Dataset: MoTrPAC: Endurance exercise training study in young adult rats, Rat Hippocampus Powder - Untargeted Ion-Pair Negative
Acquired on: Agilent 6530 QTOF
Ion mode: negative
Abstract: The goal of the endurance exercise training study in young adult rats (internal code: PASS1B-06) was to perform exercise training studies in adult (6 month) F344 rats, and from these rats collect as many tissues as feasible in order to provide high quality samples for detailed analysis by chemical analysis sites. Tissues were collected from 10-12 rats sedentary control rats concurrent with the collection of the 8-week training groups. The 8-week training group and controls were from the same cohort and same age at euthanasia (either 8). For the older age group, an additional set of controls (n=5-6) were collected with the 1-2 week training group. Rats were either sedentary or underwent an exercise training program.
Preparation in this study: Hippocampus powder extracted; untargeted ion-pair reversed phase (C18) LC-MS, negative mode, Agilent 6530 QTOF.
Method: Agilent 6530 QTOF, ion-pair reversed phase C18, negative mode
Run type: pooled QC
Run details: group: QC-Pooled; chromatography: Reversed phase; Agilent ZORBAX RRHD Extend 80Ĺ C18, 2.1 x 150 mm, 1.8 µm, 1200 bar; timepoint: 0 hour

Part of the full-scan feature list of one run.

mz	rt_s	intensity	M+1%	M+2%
749.114	625	3.1e3	38	-
665.064	625	3.0e3	-	-
96.010	625	2.8e3	-	-
1015.164	625	2.7e3	36	-
933.245	625	2.6e3	55	-
68.078	625	2.5e3	-	-
1040.038	625	2.3e3	-	-
68.328	625	2.2e3	-	-
1100.150	625	2.1e3	38	-
976.217	625	2.0e3	-	-
146.046	625	2.0e3	-	-
1188.443	625	2.0e3	71	48
1180.115	625	1.8e3	-	-
998.198	625	1.6e3	-	-
1166.461	625	1.6e3	67	-
338.989	625	1.6e3	-	-
997.181	625	1.5e3	-	-
182.046	625	1.4e3	-	-
95.254	625	1.4e3	-	-
95.350	625	1.3e3	-	-
401.056	625	1.2e3	-	-
70.162	625	1.1e3	-	-
550.107	625	1.1e3	-	-
798.342	625	1.0e3	-	-
1132.431	625	1.0e3	-	-
832.062	626	3.2e3	34	17
68.162	626	2.9e3	-	-
1158.132	626	1.8e3	72	-
67.996	626	1.2e3	-	-
68.494	626	1.1e3	-	-
1124.411	626	1.1e3	79	-
1044.162	626	1.1e3	-	-
729.078	626	1.1e3	-	-
69.994	626	1.0e3	-	-
68.411	627	1.7e3	-	-
848.057	627	1.4e3	-	-
957.971	627	1.1e3	-	-
1191.659	628	3.5e3	56	26
1013.177	628	2.0e3	58	-
823.152	628	1.7e3	-	-
913.168	628	1.3e3	-	-
1136.194	629	3.8e3	50	-
587.097	629	3.5e3	30	18
1159.174	629	1.0e3	-	-
1035.158	629	1.0e3	-	-
671.207	630	2.1e3	-	-
609.076	630	1.0e3	-	-
832.098	631	3.2e3	48	-
693.189	631	2.9e3	45	-
709.090	631	2.5e3	-	-
1172.162	631	1.0e3	58	-
695.284	632	2.4e3	42	-
191.020	632	1.8e3	-	-
509.141	633	3.7e3	37	-
991.084	633	3.5e3	49	-
830.188	633	3.3e3	42	22
798.237	633	3.1e3	58	-
1081.382	633	2.8e3	54	27
1013.064	633	1.8e3	-	-
874.150	633	1.7e3	-	-
877.264	633	1.4e3	-	-
1035.034	633	1.2e3	-	-
600.067	633	1.0e3	-	-
61.989	634	3.5e3	-	-
569.026	634	3.4e3	19	-
937.150	634	2.2e3	77	-
654.004	634	2.1e3	-	-
591.144	634	1.8e3	38	-
512.115	634	1.8e3	-	-
515.089	634	1.8e3	-	-
738.980	634	1.3e3	-	-
959.133	634	1.3e3	-	-
883.213	634	1.2e3	-	-
610.114	635	1.1e3	-	-
675.988	635	1.1e3	-	-
410.145	637	1.5e3	-	-
685.987	637	1.5e3	-	-
877.922	637	1.2e3	-	-
1086.059	637	1.0e3	-	-
622.991	638	3.9e3	23	-
686.034	638	1.6e3	-	-
708.015	638	1.1e3	-	-
708.122	639	3.2e3	46	22
707.967	639	2.3e3	-	-
792.948	639	1.5e3	-	-
521.983	639	1.5e3	-	-
665.155	640	1.8e3	44	-
793.099	640	1.8e3	-	-
1033.988	640	1.7e3	-	-
847.136	640	1.5e3	-	-
1041.040	640	1.2e3	-	-
771.114	640	1.2e3	-	-
1142.129	641	1.0e3	-	-
533.174	642	1.9e3	-	-
1013.191	643	5.0e3	51	23
1035.173	643	3.0e3	48	24
828.113	643	2.4e3	34	-
940.001	643	1.8e3	-	-
869.126	643	1.8e3	-	-
497.065	643	1.7e3	-	-
